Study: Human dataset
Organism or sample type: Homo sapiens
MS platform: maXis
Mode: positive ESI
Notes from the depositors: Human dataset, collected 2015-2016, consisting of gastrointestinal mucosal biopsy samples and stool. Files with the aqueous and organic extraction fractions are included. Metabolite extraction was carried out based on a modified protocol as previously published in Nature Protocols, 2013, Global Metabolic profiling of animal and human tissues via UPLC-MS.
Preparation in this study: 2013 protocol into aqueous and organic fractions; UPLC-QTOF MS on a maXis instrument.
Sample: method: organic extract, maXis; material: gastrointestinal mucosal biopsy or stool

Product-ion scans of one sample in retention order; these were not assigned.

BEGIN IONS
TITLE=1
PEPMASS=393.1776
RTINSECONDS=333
105.073 11
184.074 14
213.959 8
231.058 8
233.898 9
236.174 8
249.178 8
279.156 9
285.161 8
288.982 10
291.130 12
318.984 10
324.973 11
326.160 8
328.198 12
329.250 9
329.951 9
335.218 16
345.186 8
375.379 8
383.837 9
393.179 100
END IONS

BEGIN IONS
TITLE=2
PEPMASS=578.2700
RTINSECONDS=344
139.077 13
144.041 18
157.048 100
158.052 34
171.062 13
175.113 12
184.074 14
201.074 27
204.990 21
212.101 12
241.106 30
243.119 43
248.029 29
265.006 15
293.176 15
296.192 10
298.059 11
320.055 20
323.184 10
331.090 24
393.092 11
498.380 11
END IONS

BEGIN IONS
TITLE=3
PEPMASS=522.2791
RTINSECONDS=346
104.109 12
104.991 12
123.039 12
138.059 13
159.110 11
165.022 12
184.072 100
185.072 17
206.129 12
231.862 11
265.250 19
278.922 14
294.211 11
304.154 16
317.236 12
339.245 11
339.289 48
339.350 11
340.296 13
356.039 12
407.430 12
519.360 11
END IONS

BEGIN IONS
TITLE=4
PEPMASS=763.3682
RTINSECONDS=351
104.106 1
124.998 2
184.072 74
185.075 6
186.073 1
315.137 2
357.173 1
390.293 1
391.258 1
393.178 100
394.183 27
395.185 6
395.261 1
411.184 2
577.514 2
760.577 5
761.584 2
END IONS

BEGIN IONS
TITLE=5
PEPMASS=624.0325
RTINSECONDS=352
289.940 1
331.952 2
393.969 3
413.975 2
415.972 2
455.985 3
475.990 4
477.987 5
540.004 13
541.005 2
558.014 4
622.028 100
624.031 3
END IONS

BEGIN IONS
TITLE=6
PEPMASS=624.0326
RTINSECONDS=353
331.952 1
351.958 1
393.968 3
413.974 2
415.970 2
455.985 3
475.991 3
477.987 5
540.004 13
541.007 1
558.015 4
622.028 100
624.030 2
END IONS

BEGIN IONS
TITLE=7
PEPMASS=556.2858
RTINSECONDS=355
109.101 30
124.016 8
125.095 9
142.026 21
144.040 29
155.105 15
157.048 38
158.052 9
171.064 18
171.100 11
180.040 9
180.135 9
185.079 49
199.095 15
213.111 10
228.134 20
229.142 8
257.137 100
258.141 12
273.130 21
380.147 10
415.267 8
END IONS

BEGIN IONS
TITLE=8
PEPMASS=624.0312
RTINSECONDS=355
269.935 1
289.942 1
331.952 2
351.958 1
393.969 3
413.975 2
415.970 2
455.984 3
475.991 3
477.987 4
540.003 11
541.007 2
558.015 4
622.028 100
624.031 2
END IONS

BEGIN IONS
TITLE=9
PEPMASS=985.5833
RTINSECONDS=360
129.114 11
157.044 12
164.007 22
184.072 16
216.127 12
256.044 11
316.871 12
332.291 11
339.289 86
340.291 23
341.294 25
363.275 14
365.267 100
366.268 27
389.263 17
480.304 28
502.296 30
506.286 17
527.696 14
581.116 12
622.035 14
632.874 12
END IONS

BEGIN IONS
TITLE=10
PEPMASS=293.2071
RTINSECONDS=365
115.962 11
164.071 15
175.073 15
179.104 46
217.046 15
219.132 23
235.167 100
236.169 14
243.112 14
246.134 18
247.123 11
254.143 28
255.136 12
256.118 12
263.146 19
264.140 18
265.124 23
272.152 28
273.141 37
275.090 13
281.158 94
290.163 12
END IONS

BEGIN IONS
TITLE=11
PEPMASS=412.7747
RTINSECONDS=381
105.068 13
120.081 14
123.121 14
163.014 18
165.032 14
181.024 19
199.078 13
271.201 15
295.197 13
319.193 66
320.274 15
321.202 47
337.203 100
338.207 21
339.218 35
340.223 17
341.240 16
353.198 14
355.216 16
365.333 16
365.892 13
372.158 14
END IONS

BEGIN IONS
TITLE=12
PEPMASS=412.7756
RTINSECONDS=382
98.986 9
124.997 17
133.065 9
154.944 9
162.946 11
163.014 35
166.061 12
171.033 10
180.955 11
181.026 9
184.068 14
185.086 9
193.125 10
295.195 11
313.222 10
319.191 46
320.199 11
321.202 16
337.204 100
339.220 21
341.238 11
359.244 13
END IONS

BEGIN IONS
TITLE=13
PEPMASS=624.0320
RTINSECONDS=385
289.942 1
331.952 2
351.959 1
393.968 4
413.975 2
415.970 2
455.986 3
475.992 3
477.988 5
540.004 12
541.007 2
558.015 4
622.029 100
624.032 2
END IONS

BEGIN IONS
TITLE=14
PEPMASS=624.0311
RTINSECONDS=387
269.936 1
331.951 2
351.960 1
393.968 3
413.975 2
415.970 2
455.985 2
475.992 3
477.987 6
540.005 12
541.007 2
558.014 4
622.029 100
624.030 2
END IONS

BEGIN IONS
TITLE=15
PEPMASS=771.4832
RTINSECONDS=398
104.103 4
120.083 4
121.104 4
124.996 6
136.933 4
171.080 4
171.109 4
177.160 3
184.073 35
219.118 5
275.140 4
331.950 4
337.195 4
344.349 4
362.270 4
376.674 3
387.229 4
473.243 4
622.025 6
627.543 4
629.545 6
771.484 100
END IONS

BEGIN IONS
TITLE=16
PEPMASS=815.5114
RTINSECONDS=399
124.999 5
136.058 4
149.096 4
168.070 5
183.058 5
184.072 64
185.077 9
249.257 4
269.234 4
292.235 5
388.168 4
398.254 4
461.097 4
506.346 4
571.031 4
619.682 4
628.532 5
628.621 4
629.545 18
631.551 7
632.396 4
815.510 100
END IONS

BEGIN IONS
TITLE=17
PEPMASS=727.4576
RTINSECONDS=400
125.034 2
155.006 2
163.016 2
165.163 3
184.070 11
218.081 2
228.043 3
271.133 3
291.233 3
329.056 2
337.209 3
337.271 4
339.284 6
431.129 2
445.909 2
460.278 2
504.340 4
506.393 3
642.356 3
679.078 2
684.403 3
727.454 100
END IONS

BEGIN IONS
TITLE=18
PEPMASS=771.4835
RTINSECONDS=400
125.012 3
128.156 3
133.084 3
181.020 3
184.073 44
185.076 4
225.141 3
257.134 3
339.282 6
341.306 3
342.306 3
419.182 4
478.328 3
504.338 3
506.352 5
627.536 4
629.550 7
630.543 4
684.429 3
768.530 3
769.876 3
771.481 100
END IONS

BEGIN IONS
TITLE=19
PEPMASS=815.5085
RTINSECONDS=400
184.072 67
185.075 11
239.233 4
266.287 5
267.268 5
419.186 16
420.200 5
431.682 5
454.729 5
462.691 5
504.344 6
510.007 5
577.512 5
603.537 5
616.396 5
627.524 5
629.548 21
630.552 10
693.230 5
812.590 5
813.323 5
815.510 100
END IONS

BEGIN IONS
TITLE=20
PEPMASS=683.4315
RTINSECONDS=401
103.075 2
111.043 2
113.091 2
121.028 2
121.082 2
140.067 6
147.115 2
148.115 2
150.137 2
155.063 2
184.072 7
198.120 2
213.116 2
259.122 2
341.297 3
416.147 2
419.188 2
495.378 2
597.321 3
607.206 2
677.018 2
683.431 100
END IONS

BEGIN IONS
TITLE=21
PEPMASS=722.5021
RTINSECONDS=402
104.108 18
133.085 100
149.098 33
163.118 20
165.089 24
177.111 49
184.073 73
209.115 18
247.203 49
248.206 17
273.220 23
291.229 92
317.242 18
319.197 33
320.196 17
337.201 24
339.218 27
504.341 28
505.341 18
506.357 27
507.356 17
722.500 34
END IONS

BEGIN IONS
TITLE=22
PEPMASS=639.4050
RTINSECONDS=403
66.907 2
133.093 2
134.094 2
145.068 2
159.114 2
167.071 2
184.072 2
194.123 2
200.098 2
213.105 2
243.116 2
273.136 2
287.137 2
301.141 2
303.132 2
391.189 2
413.208 2
455.979 2
529.904 2
553.289 2
637.428 2
639.407 100
END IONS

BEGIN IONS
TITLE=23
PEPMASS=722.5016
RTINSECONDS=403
133.085 100
151.091 17
165.089 17
177.109 34
178.114 17
184.074 56
221.141 25
222.083 23
239.147 17
247.202 66
248.209 21
265.167 20
291.231 86
292.229 22
317.244 29
337.204 18
339.216 44
435.186 18
504.335 32
506.358 34
705.475 26
722.502 21
END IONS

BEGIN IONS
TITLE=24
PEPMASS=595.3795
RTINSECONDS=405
110.034 1
116.050 1
125.023 1
135.090 1
184.070 3
184.106 1
199.093 2
214.117 2
223.115 1
243.116 2
255.920 1
285.158 1
301.135 1
309.240 1
331.161 1
431.703 1
464.248 1
465.088 1
509.274 2
510.269 1
555.239 1
595.379 100
END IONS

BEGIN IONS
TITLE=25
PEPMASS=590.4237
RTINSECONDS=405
119.053 14
121.064 19
133.085 69
155.090 13
165.089 37
166.097 13
177.112 32
184.073 31
193.115 17
209.115 24
247.205 100
248.212 13
255.155 14
273.223 14
291.230 85
292.232 35
335.127 25
359.210 12
447.259 21
474.996 14
573.394 25
590.418 18
END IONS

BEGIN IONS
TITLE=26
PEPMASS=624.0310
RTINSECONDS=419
289.942 1
331.952 2
351.959 1
393.968 3
413.975 2
415.969 2
455.985 2
457.980 1
475.991 3
477.987 5
540.005 11
541.006 2
558.014 4
622.028 100
624.032 2
END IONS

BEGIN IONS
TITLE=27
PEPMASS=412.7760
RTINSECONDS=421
124.997 29
162.944 11
163.013 26
180.957 10
181.024 12
184.070 19
193.127 8
269.260 10
313.201 10
319.190 44
321.205 23
323.233 10
327.173 9
337.201 100
338.205 23
339.219 36
341.232 21
342.237 14
343.205 8
355.210 15
357.231 11
359.242 9
END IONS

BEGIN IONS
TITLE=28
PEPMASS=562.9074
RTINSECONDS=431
98.983 45
121.074 50
130.098 46
140.075 45
173.080 50
184.069 61
184.980 52
237.110 55
281.207 46
305.240 48
319.190 92
321.209 50
337.199 100
339.221 92
341.231 54
355.211 51
357.234 52
504.339 75
506.357 57
507.358 76
561.317 68
561.395 98
END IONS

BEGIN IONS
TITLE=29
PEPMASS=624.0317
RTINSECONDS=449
289.943 1
331.952 2
351.958 2
393.969 3
413.974 2
415.971 2
455.985 3
475.991 3
477.987 5
540.005 13
541.006 2
558.015 4
622.028 100
624.032 2
END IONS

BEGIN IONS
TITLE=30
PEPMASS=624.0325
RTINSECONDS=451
269.935 1
331.953 2
351.959 1
353.954 1
393.969 3
413.975 2
415.971 2
455.985 3
475.992 3
477.987 5
540.004 14
541.006 2
558.015 4
622.028 100
624.031 2
END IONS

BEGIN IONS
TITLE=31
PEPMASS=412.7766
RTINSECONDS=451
104.107 8
105.075 8
124.999 10
163.013 18
184.075 10
198.965 13
239.097 13
278.829 9
319.191 52
320.192 8
321.208 15
337.202 100
338.207 22
339.220 23
341.204 8
341.230 9
342.240 9
355.214 14
356.216 12
357.229 10
359.243 10
365.238 10
END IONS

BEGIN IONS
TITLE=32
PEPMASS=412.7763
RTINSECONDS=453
58.078 10
109.098 17
141.973 10
163.014 50
166.060 19
192.956 13
251.112 10
251.758 12
265.069 11
288.356 10
301.132 13
319.193 79
320.190 15
321.203 17
328.267 11
337.202 100
337.246 15
338.207 13
339.220 52
341.233 24
355.216 14
359.245 10
END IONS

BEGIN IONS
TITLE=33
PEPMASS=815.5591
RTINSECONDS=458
107.083 2
109.102 4
123.115 4
124.999 3
163.016 3
163.144 3
184.072 100
185.075 8
186.076 6
207.997 2
245.076 4
341.310 5
502.330 6
503.334 4
603.528 3
604.543 3
627.546 3
629.547 20
630.548 11
631.548 4
633.561 3
812.610 3
END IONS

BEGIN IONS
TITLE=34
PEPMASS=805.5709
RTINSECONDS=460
146.942 6
146.982 100
163.151 8
181.094 8
184.071 45
184.114 7
263.234 10
338.176 7
478.389 7
502.330 8
504.340 16
506.359 20
517.758 7
521.328 7
526.317 7
603.533 45
604.536 14
625.516 68
626.521 22
663.933 10
749.504 53
750.510 33
END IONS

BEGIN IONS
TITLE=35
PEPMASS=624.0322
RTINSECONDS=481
269.937 1
289.942 1
331.953 2
351.960 1
353.956 1
393.969 3
413.976 3
415.972 2
455.985 3
457.982 1
475.992 2
477.988 5
540.005 14
541.006 2
558.015 5
622.028 100
624.031 2
END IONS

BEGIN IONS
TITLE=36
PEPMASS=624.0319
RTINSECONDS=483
289.942 1
331.953 2
393.968 3
413.978 2
415.971 2
455.986 3
475.992 3
477.987 5
540.004 12
541.007 2
558.015 4
622.029 100
624.031 2
END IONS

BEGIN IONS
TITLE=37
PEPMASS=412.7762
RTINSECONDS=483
49.909 8
107.089 8
124.998 13
136.111 8
162.949 11
163.012 33
166.062 8
180.960 12
181.024 18
184.069 10
319.193 62
319.245 9
320.199 10
320.235 12
321.204 15
333.924 8
337.202 100
338.204 32
339.220 22
341.233 12
355.209 10
357.232 14
END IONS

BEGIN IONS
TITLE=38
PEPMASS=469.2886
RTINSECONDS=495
75.994 9
103.095 8
125.982 10
129.101 9
137.058 10
140.066 14
147.078 16
149.131 8
161.093 8
163.112 100
163.152 9
164.112 23
179.104 38
240.227 9
242.030 10
243.036 9
247.954 8
259.065 10
295.317 9
329.097 8
339.170 8
469.288 43
END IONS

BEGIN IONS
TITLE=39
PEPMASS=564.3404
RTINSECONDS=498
95.091 9
102.091 6
143.112 5
168.836 5
178.130 6
184.073 9
203.140 11
217.157 14
219.172 100
220.176 10
223.091 6
245.939 6
254.183 8
260.162 24
261.176 5
346.176 11
347.174 8
357.019 6
378.721 6
471.252 5
506.365 6
507.376 6
END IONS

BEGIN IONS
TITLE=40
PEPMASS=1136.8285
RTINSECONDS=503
146.978 14
184.068 3
506.361 2
517.390 2
524.305 2
603.528 4
604.530 5
605.534 2
625.508 15
626.511 4
748.204 2
749.498 28
750.502 8
751.505 4
780.541 2
783.559 3
786.591 2
805.548 2
808.570 100
808.700 3
809.574 40
810.569 11
END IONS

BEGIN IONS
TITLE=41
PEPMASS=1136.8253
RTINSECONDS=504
146.980 15
264.271 2
467.249 2
480.277 2
603.524 7
604.530 5
625.509 17
626.514 7
627.513 3
639.897 2
693.485 2
723.466 2
749.499 32
749.628 3
750.501 11
751.510 4
808.464 2
808.572 100
808.659 6
809.574 39
810.087 2
810.576 14
END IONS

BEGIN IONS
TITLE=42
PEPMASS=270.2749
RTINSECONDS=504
107.086 5
109.101 5
115.959 4
115.989 4
116.105 4
130.120 5
149.059 5
149.087 5
153.023 6
155.088 5
158.163 4
159.121 6
183.024 6
184.965 4
186.179 5
188.016 5
188.117 5
200.197 5
226.127 4
229.220 5
258.189 7
270.275 100
END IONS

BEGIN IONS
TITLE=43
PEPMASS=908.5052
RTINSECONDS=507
104.106 8
138.053 6
149.094 9
184.068 11
186.076 14
204.084 19
205.085 12
264.264 10
283.019 11
305.978 100
306.981 15
307.981 7
338.275 6
366.138 13
473.270 7
504.339 8
525.667 6
602.589 6
603.527 7
605.532 9
804.620 6
908.503 22
END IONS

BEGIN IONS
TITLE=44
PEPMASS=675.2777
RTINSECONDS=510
109.106 4
111.117 4
184.073 43
191.050 3
196.072 3
223.144 3
226.037 3
271.103 3
289.103 5
303.153 3
307.104 5
314.128 3
337.193 4
409.173 10
410.183 4
471.127 5
589.142 4
599.229 4
600.388 3
637.358 3
655.308 4
675.280 100
END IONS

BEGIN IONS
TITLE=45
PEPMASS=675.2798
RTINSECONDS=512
138.061 3
153.094 3
184.072 26
213.083 4
269.052 4
294.215 4
309.125 4
313.267 4
349.179 3
359.182 4
360.260 4
391.174 4
409.173 19
471.126 7
477.230 4
589.441 5
622.199 3
642.880 4
654.285 4
655.303 3
673.261 3
675.282 100
END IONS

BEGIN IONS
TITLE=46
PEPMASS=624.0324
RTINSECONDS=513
269.935 1
289.941 1
331.952 2
351.958 1
373.963 1
393.969 3
413.973 3
415.971 2
455.985 3
475.992 3
477.987 5
540.005 12
541.005 2
558.014 5
622.028 100
624.031 2
END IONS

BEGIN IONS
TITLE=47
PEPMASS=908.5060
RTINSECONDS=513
83.873 12
111.081 13
138.054 28
150.135 12
184.071 26
188.034 13
204.084 60
264.265 15
265.267 17
282.286 12
283.016 41
289.979 11
303.978 15
305.980 100
306.980 37
319.194 11
337.273 26
338.275 13
425.961 12
502.331 12
506.372 20
908.506 60
END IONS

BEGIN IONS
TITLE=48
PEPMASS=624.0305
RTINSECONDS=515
287.944 1
289.941 1
290.927 1
331.953 2
351.958 1
373.961 1
393.970 3
413.975 3
415.970 2
455.986 3
475.992 3
477.988 5
540.004 15
541.006 2
558.014 4
622.028 100
624.031 3
END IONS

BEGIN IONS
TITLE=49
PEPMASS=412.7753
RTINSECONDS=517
109.087 7
111.121 7
124.999 22
162.943 8
163.015 35
164.023 12
166.058 9
175.079 8
184.071 16
189.006 7
252.118 8
268.977 8
319.195 55
320.195 29
321.206 14
323.179 8
323.217 14
337.204 100
338.207 38
339.218 20
341.236 13
355.212 10
END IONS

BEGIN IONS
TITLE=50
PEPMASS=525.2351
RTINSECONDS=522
108.040 3
130.092 4
137.001 4
149.097 4
149.904 4
162.091 4
167.002 4
184.071 7
197.972 4
228.044 4
255.952 4
315.117 4
323.216 4
337.203 7
341.329 5
391.159 15
393.154 4
407.033 4
449.192 4
485.279 5
506.364 4
525.234 100
END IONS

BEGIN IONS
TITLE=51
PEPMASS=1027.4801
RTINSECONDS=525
135.970 7
146.989 6
179.065 6
184.071 12
184.114 7
186.077 12
366.124 7
399.696 6
427.727 8
429.158 6
500.255 7
502.317 8
503.249 6
519.279 7
525.236 100
525.309 9
526.118 8
526.238 18
527.244 11
610.208 7
876.039 6
895.478 6
END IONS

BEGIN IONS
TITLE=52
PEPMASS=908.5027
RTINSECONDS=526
126.056 17
144.066 12
184.070 24
185.077 13
204.087 27
264.265 19
283.025 13
284.016 11
303.983 10
305.709 9
305.980 100
306.981 16
319.261 9
337.278 14
350.151 9
366.131 10
602.574 15
605.551 14
627.530 13
629.540 9
648.613 9
908.508 36
END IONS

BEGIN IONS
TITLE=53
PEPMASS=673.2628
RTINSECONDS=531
123.125 10
125.056 10
144.065 11
146.976 11
153.133 19
168.080 11
184.073 16
185.072 10
236.242 13
247.162 10
264.269 10
285.242 10
335.167 10
335.236 12
375.949 11
390.423 14
413.104 13
461.153 10
467.148 10
494.925 11
635.285 10
673.263 100
END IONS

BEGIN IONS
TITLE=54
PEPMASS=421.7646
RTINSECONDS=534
124.999 33
153.021 32
156.981 23
163.014 100
167.015 26
167.035 21
170.993 43
172.988 23
174.989 40
181.049 18
184.073 63
185.009 36
187.000 18
189.004 30
190.996 20
195.067 17
199.000 19
205.022 18
254.069 21
311.298 27
334.169 28
339.217 19
END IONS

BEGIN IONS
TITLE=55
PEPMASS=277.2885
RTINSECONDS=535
101.035 12
104.062 10
121.025 11
123.081 10
130.078 13
131.880 8
132.909 17
134.092 9
143.050 12
148.115 12
149.023 100
150.027 11
160.970 9
168.921 9
176.103 12
182.894 11
192.909 8
193.100 9
202.874 9
203.112 9
233.127 9
233.904 9
END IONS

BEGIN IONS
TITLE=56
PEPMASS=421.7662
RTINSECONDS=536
124.999 99
131.001 40
154.998 42
156.981 44
163.014 100
166.063 41
170.996 57
172.990 43
174.989 44
181.026 64
184.071 67
185.008 89
187.006 44
197.009 43
199.001 49
201.002 55
205.012 40
205.035 44
212.033 38
334.171 79
335.154 42
339.220 51
END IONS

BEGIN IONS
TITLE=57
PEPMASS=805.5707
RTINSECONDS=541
109.103 4
146.981 100
165.158 3
184.072 17
267.266 3
443.256 3
465.238 9
466.239 3
469.269 4
502.329 6
503.328 3
504.342 4
506.357 4
507.365 3
524.303 4
603.532 35
604.535 12
625.515 87
626.517 20
747.472 3
749.506 74
750.509 26
END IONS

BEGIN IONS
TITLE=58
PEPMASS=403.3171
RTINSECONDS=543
115.964 14
116.968 22
117.957 24
127.076 17
154.994 15
171.140 27
175.026 19
177.096 16
178.130 17
191.958 21
227.180 15
247.936 17
289.938 21
311.944 18
319.997 18
328.984 14
333.958 14
334.923 15
338.999 16
373.967 14
401.293 16
403.315 100
END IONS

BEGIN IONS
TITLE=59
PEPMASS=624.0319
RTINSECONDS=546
331.952 2
351.958 2
393.968 4
413.975 2
415.969 2
455.987 2
457.981 1
475.992 3
477.988 5
540.004 12
541.004 2
558.014 4
622.028 100
624.030 2
END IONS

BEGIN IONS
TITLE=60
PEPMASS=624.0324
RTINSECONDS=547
331.952 2
351.959 1
393.968 3
413.974 2
415.971 2
455.985 2
475.991 3
477.987 5
540.004 12
541.008 2
558.014 4
622.028 100
624.031 3
END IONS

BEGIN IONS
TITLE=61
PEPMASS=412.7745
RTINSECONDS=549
123.119 14
147.118 11
159.013 12
161.012 12
163.016 35
167.030 11
177.123 11
184.011 10
184.070 26
226.064 11
241.100 11
258.144 13
273.771 12
309.289 15
319.190 45
320.190 11
321.204 15
337.201 100
338.209 20
339.217 18
340.230 10
355.214 21
END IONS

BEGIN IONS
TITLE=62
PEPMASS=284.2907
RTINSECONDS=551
93.072 6
102.089 12
103.050 6
103.093 6
107.085 6
123.043 7
125.117 6
134.093 9
135.103 6
149.045 7
149.093 6
157.101 6
162.805 6
170.108 7
172.170 7
179.053 6
185.136 6
220.142 7
220.868 6
238.878 6
282.216 7
284.292 100
END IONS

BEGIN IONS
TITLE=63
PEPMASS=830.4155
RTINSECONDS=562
64.074 12
146.980 40
150.096 12
161.100 13
172.913 11
184.071 100
185.073 16
187.076 11
199.109 12
201.109 12
204.089 20
257.114 14
260.163 14
269.013 12
447.208 14
489.224 12
502.326 14
649.510 19
747.038 14
775.504 22
828.560 16
830.421 34
END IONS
